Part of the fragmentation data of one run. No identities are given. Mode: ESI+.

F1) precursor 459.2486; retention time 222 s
70.065  11, 98.058  5, 126.052  8, 167.113  2, 169.129  32, 170.132  3, 195.108  5, 197.123  21, 198.126  3, 263.132  100, 264.135  18, 360.183  83, 361.186  19, 362.188  2, 459.249  3

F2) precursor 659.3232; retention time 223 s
70.065  3, 169.092  2, 171.109  4, 217.128  21, 218.131  3, 245.107  100, 246.111  13, 268.159  11, 316.158  3, 387.229  5, 392.172  7, 415.223  4, 489.222  22, 490.225  6, 560.257  3, 659.323  4

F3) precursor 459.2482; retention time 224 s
70.065  14, 72.080  2, 98.058  6, 126.052  9, 166.082  2, 167.113  2, 169.129  29, 170.132  4, 195.107  5, 197.123  20, 198.126  2, 263.132  100, 264.135  17, 360.182  75, 361.185  18, 362.188  2, 459.247  3

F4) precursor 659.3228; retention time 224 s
70.065  3, 169.092  2, 171.108  4, 217.127  21, 218.131  3, 245.107  100, 246.110  13, 268.158  11, 316.156  3, 387.228  4, 392.171  7, 415.222  4, 489.221  19, 490.223  6, 560.258  3, 659.322  4

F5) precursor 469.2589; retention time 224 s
70.065  9, 72.081  2, 116.068  17, 119.078  11, 169.129  26, 170.131  4, 171.109  3, 171.146  2, 181.091  2, 195.072  6, 197.123  36, 198.126  5, 199.102  7, 199.136  2, 202.113  5, 212.096  4, 213.118  100, 214.120  14, 230.107  31, 231.110  4, 280.158  4, 296.189  19, 297.191  5, 298.168  12, 299.172  2, 311.163  2, 313.141  4, 314.127  2, 331.153  13, 332.155  2, 379.227  2, 384.178  3, 385.195  2, 395.254  3, 397.235  6, 428.202  2

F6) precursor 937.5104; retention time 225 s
197.123  6, 213.117  24, 214.120  3, 230.107  7, 296.189  16, 298.168  4, 312.184  4, 331.152  12, 367.260  3, 395.255  19, 396.258  5, 397.234  8, 430.218  8, 478.290  3, 481.230  6, 496.300  10, 497.301  3, 509.260  3, 527.268  9, 529.284  4, 598.341  4, 607.362  4, 608.325  9, 609.322  4, 624.354  5, 626.334  28, 627.337  10, 697.406  6, 707.390  31, 708.390  15, 709.392  4, 725.400  100, 726.403  42, 727.405  9, 822.452  3, 937.510  30

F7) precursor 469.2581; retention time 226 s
70.065  10, 72.081  3, 116.068  20, 119.079  11, 169.129  23, 170.133  4, 171.108  4, 181.091  3, 195.072  5, 197.123  34, 198.126  5, 199.102  7, 202.113  6, 212.097  5, 213.117  100, 214.120  15, 215.121  2, 230.107  30, 231.111  3, 266.106  3, 268.198  3, 280.157  4, 285.150  2, 296.188  18, 297.192  4, 298.168  11, 299.169  3, 313.144  5, 331.151  14, 367.262  2, 369.239  2, 379.220  3, 384.177  3, 385.191  2, 395.255  3, 397.233  5

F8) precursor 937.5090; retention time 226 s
197.123  7, 213.117  25, 230.107  8, 296.189  16, 298.167  3, 312.182  4, 314.162  5, 331.152  12, 341.209  3, 367.260  4, 395.254  20, 396.258  5, 397.234  8, 430.218  9, 478.250  22, 479.253  7, 481.229  9, 496.299  10, 497.302  3, 527.268  8, 529.281  4, 598.339  4, 607.363  4, 608.325  9, 609.324  4, 624.354  5, 626.333  29, 627.336  9, 697.404  7, 707.388  31, 708.388  15, 709.390  4, 725.399  100, 726.402  42, 727.404  10, 937.508  28

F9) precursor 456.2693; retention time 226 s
70.065  5, 86.095  9, 98.058  2, 116.068  11, 126.052  3, 141.098  9, 155.114  16, 169.129  11, 183.108  13, 197.123  7, 200.134  100, 201.136  12, 228.128  28, 229.146  11, 263.132  40, 264.135  4, 282.173  3, 341.209  5, 360.182  29, 361.185  4

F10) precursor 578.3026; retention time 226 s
72.080  4, 116.068  24, 129.098  6, 136.072  30, 137.075  3, 173.124  61, 174.126  5, 200.133  2, 201.118  100, 202.120  11, 213.117  3, 223.150  3, 235.138  12, 236.139  2, 251.144  2, 255.162  6, 263.131  5, 279.126  42, 280.129  7, 300.184  47, 301.187  8, 435.251  3, 463.241  4

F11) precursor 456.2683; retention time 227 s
70.065  7, 86.095  12, 98.058  3, 116.067  13, 126.051  4, 141.098  11, 155.113  18, 169.128  12, 183.107  14, 197.122  7, 200.133  100, 201.136  12, 228.127  25, 229.146  9, 263.131  46, 264.134  5, 282.173  3, 341.208  5, 360.181  31, 361.184  4

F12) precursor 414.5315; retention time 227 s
70.065  14, 84.043  26, 84.079  13, 86.095  30, 88.038  16, 101.068  10, 102.053  17, 110.068  82, 120.077  15, 129.098  69, 131.114  12, 136.035  28, 139.046  24, 154.045  12, 157.056  15, 166.057  15, 172.055  13, 176.113  21, 181.055  41, 197.122  19, 199.065  17, 215.132  14, 217.076  48, 225.117  10, 226.076  11, 226.112  21, 235.109  19, 244.121  17, 245.069  13, 251.143  16, 263.131  100, 264.134  18, 337.143  10, 354.167  12, 382.175  13, 400.186  11

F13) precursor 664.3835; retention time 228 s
84.079  2, 129.098  28, 181.092  7, 197.159  4, 209.086  9, 210.155  2, 229.147  2, 313.250  2, 337.177  19, 338.180  4, 341.245  6, 408.249  39, 409.252  10, 418.233  15, 419.236  4, 422.264  2, 436.243  75, 437.246  20, 438.249  3, 450.258  19, 451.261  5, 456.304  3, 521.329  28, 522.333  9, 549.323  100, 550.326  33, 551.329  5, 664.383  59

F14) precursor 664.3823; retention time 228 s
84.079  3, 129.098  36, 130.101  3, 181.091  9, 191.075  2, 197.159  5, 209.086  11, 210.154  3, 229.148  3, 313.250  2, 319.166  2, 337.176  22, 338.179  4, 341.244  6, 408.248  46, 409.251  11, 418.232  18, 419.235  5, 422.264  3, 436.242  83, 437.245  22, 438.247  3, 450.257  21, 451.260  6, 456.304  2, 521.329  30, 522.331  9, 549.323  100, 550.325  33, 551.328  6, 664.382  56

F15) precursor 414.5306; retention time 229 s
70.065  21, 84.043  32, 84.079  13, 86.095  38, 88.037  18, 101.068  14, 102.052  23, 110.068  100, 111.070  11, 120.077  17, 129.099  81, 131.114  11, 136.035  22, 139.046  21, 154.045  11, 157.057  17, 166.055  15, 176.112  21, 181.055  38, 197.121  19, 199.065  18, 215.133  14, 217.075  43, 225.116  10, 226.076  15, 226.112  24, 235.110  18, 244.121  16, 245.070  10, 251.141  18, 263.131  98, 264.134  17, 337.140  9, 354.168  13, 382.174  12, 400.188  10

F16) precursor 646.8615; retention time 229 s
70.065  2, 129.098  2, 130.046  4, 147.072  21, 173.123  10, 201.117  7, 216.091  2, 226.148  12, 227.096  6, 244.122  100, 245.124  13, 325.213  3, 398.190  3, 438.295  4, 535.342  2, 634.409  8, 635.412  4

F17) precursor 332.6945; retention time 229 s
70.065  24, 84.042  10, 84.079  19, 86.095  8, 101.106  2, 116.067  71, 117.069  3, 129.098  100, 130.099  6, 138.123  2, 149.054  5, 152.140  3, 165.097  3, 181.092  78, 181.129  3, 182.093  7, 183.146  3, 191.075  8, 192.078  2, 193.126  3, 197.159  3, 200.170  6, 207.094  7, 209.085  33, 210.088  5, 210.153  5, 226.147  9, 227.135  2, 228.163  3, 319.164  5

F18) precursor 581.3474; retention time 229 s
70.065  6, 86.094  2, 127.083  7, 129.098  4, 155.077  21, 169.128  80, 170.131  8, 197.122  100, 198.125  12, 215.132  71, 216.135  9, 226.149  4, 254.142  5, 268.157  3, 272.152  44, 273.156  7, 310.203  19, 311.206  5, 339.227  5, 367.223  17, 368.225  4, 385.233  17, 386.236  3, 563.338  2, 581.347  45

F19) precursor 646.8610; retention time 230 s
70.065  2, 129.099  2, 130.045  3, 147.072  21, 173.123  10, 201.117  6, 216.093  2, 226.148  12, 227.096  7, 244.121  100, 245.123  12, 325.213  3, 438.294  5, 634.407  8, 635.413  3

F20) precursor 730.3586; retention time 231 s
86.095  6, 131.114  9, 150.054  5, 199.101  15, 214.148  3, 215.132  3, 225.116  4, 227.095  68, 228.098  8, 242.142  22, 243.130  3, 243.144  4, 263.133  15, 312.183  4, 338.124  3, 340.176  39, 341.178  8, 392.172  3, 423.212  2, 468.233  6, 471.213  2, 489.222  100, 490.225  26, 491.224  8, 581.312  7, 582.313  3, 686.360  8, 687.368  3

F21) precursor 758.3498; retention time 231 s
70.064  3, 110.069  3, 129.097  5, 183.144  3, 195.105  4, 217.111  29, 218.115  4, 226.111  3, 226.148  5, 245.107  3, 246.115  3, 263.131  11, 264.132  2, 266.115  3, 274.109  3, 314.161  100, 315.164  19, 316.164  2, 323.162  5, 441.192  2, 496.708  3, 497.213  2, 505.296  6, 506.300  2, 533.293  13, 534.294  6, 542.203  4, 559.222  4, 670.257  10, 671.256  4

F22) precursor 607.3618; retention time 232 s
70.064  9, 84.079  3, 110.069  3, 116.066  5, 120.077  3, 129.098  35, 130.102  3, 136.071  7, 157.092  2, 169.128  36, 170.131  3, 171.143  2, 197.122  83, 198.125  10, 213.116  100, 214.120  12, 217.125  2, 226.147  21, 227.151  2, 231.115  2, 263.130  24, 264.133  4, 266.151  2, 268.193  3, 296.187  91, 297.190  16, 312.181  6, 325.214  5, 326.160  3, 367.258  13, 368.261  3, 393.237  4, 395.252  31, 396.256  7, 492.302  4, 607.360  6

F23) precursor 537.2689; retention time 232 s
70.065  23, 84.041  8, 84.078  15, 110.067  10, 115.082  8, 116.067  62, 120.077  19, 129.098  72, 136.072  38, 169.128  31, 181.091  12, 197.121  18, 209.086  8, 213.115  16, 217.126  100, 218.130  16, 226.147  84, 227.095  55, 227.149  14, 233.121  12, 244.119  8, 245.119  33, 261.114  11, 263.131  23, 320.152  10, 326.159  23, 327.159  7, 361.211  11, 371.200  14, 389.205  40, 390.209  7, 417.198  9, 441.217  12, 442.225  8, 470.264  7, 486.253  9

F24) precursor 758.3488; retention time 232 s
70.064  4, 110.068  3, 129.098  14, 166.080  3, 169.128  6, 183.142  4, 195.105  4, 197.122  3, 209.084  3, 217.111  29, 218.115  4, 226.114  3, 226.147  14, 227.147  2, 263.130  32, 264.134  5, 266.117  4, 274.110  2, 314.160  100, 315.163  20, 316.167  3, 323.160  6, 325.211  4, 326.160  4, 489.222  3, 496.709  5, 505.298  8, 524.295  2, 533.292  15, 534.295  4, 542.200  3, 559.230  5, 588.270  3, 670.250  10, 671.253  5, 758.351  3

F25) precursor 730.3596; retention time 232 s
70.065  4, 86.093  7, 116.067  4, 129.097  4, 131.115  6, 142.119  3, 150.052  6, 199.072  4, 199.102  17, 215.134  5, 217.113  3, 225.117  4, 227.094  70, 228.099  5, 242.142  28, 243.129  10, 245.106  10, 263.132  21, 264.138  6, 314.151  4, 340.177  38, 341.177  12, 392.169  5, 393.173  4, 446.258  3, 451.205  3, 468.232  11, 489.222  100, 490.221  32, 491.223  9, 581.311  7, 589.315  6, 633.342  8, 686.363  69, 687.365  21, 688.368  6

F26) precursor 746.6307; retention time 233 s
70.064  10, 84.080  5, 120.074  3, 129.098  22, 166.078  8, 169.129  16, 181.092  5, 181.129  4, 197.121  9, 217.124  4, 226.146  31, 227.149  4, 228.164  4, 244.116  4, 263.130  75, 264.133  16, 314.158  3, 325.213  12, 326.164  7, 389.205  4, 413.219  5, 424.273  7, 425.275  4, 489.243  4, 491.294  3, 504.263  10, 505.261  3, 588.300  4, 589.276  3, 647.278  5, 686.376  5, 702.330  6, 703.329  4, 708.350  3, 714.367  3, 744.330  100

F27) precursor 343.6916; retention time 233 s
70.064  43, 71.067  3, 112.083  33, 113.068  4, 115.083  4, 120.077  11, 127.082  22, 129.109  2, 139.092  3, 140.077  8, 142.093  7, 152.077  5, 154.092  8, 155.077  25, 157.103  16, 169.103  55, 170.105  5, 172.105  3, 183.143  3, 186.129  37, 187.131  4, 197.097  32, 198.101  3, 214.123  100, 215.125  11, 217.126  18, 218.129  2, 229.147  30, 230.150  3, 249.126  2, 266.154  2, 274.146  6, 294.147  4, 310.190  6, 311.173  15, 312.173  3

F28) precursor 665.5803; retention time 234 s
70.064  12, 84.079  9, 110.068  3, 129.098  81, 130.101  5, 136.070  9, 166.081  7, 169.128  17, 181.090  6, 183.143  4, 197.122  10, 209.085  6, 213.081  5, 217.126  9, 226.147  28, 227.152  3, 228.162  11, 231.089  4, 231.115  5, 233.088  4, 240.128  5, 245.120  4, 261.116  5, 263.130  100, 264.135  14, 266.149  5, 286.130  7, 326.161  12, 344.115  7, 357.201  7, 362.128  7, 389.207  4, 436.241  4, 490.216  3, 589.283  9, 622.006  8

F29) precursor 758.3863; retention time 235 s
120.078  3, 169.092  7, 171.144  5, 199.138  11, 217.127  15, 218.130  2, 245.107  100, 246.110  13, 270.173  8, 288.162  4, 296.152  5, 316.156  9, 367.223  7, 372.217  3, 392.170  10, 393.174  2, 415.223  2, 486.293  6, 489.220  42, 490.223  12, 491.225  2, 514.287  9, 515.290  3, 560.255  16, 561.258  5, 758.386  18

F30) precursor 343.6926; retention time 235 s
70.065  46, 71.069  3, 112.084  30, 113.068  4, 113.087  3, 115.084  4, 120.077  10, 127.083  19, 129.111  3, 139.091  3, 140.078  9, 142.094  5, 152.077  5, 154.092  11, 155.077  25, 156.084  3, 157.104  17, 169.103  51, 170.106  5, 172.103  4, 183.144  3, 186.129  39, 187.131  3, 197.098  28, 198.100  4, 214.123  100, 215.125  8, 217.127  15, 229.148  24, 230.152  3, 266.154  3, 274.146  5, 294.147  4, 310.189  5, 311.173  14, 312.175  3

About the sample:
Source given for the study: food metagenome
MS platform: maXis
Study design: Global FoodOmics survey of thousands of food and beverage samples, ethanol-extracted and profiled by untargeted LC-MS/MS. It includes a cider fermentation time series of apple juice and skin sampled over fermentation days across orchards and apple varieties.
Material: food
Method: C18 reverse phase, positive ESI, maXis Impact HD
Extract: ethanol-water
Project: GFOP - Food - Plate1-26;28
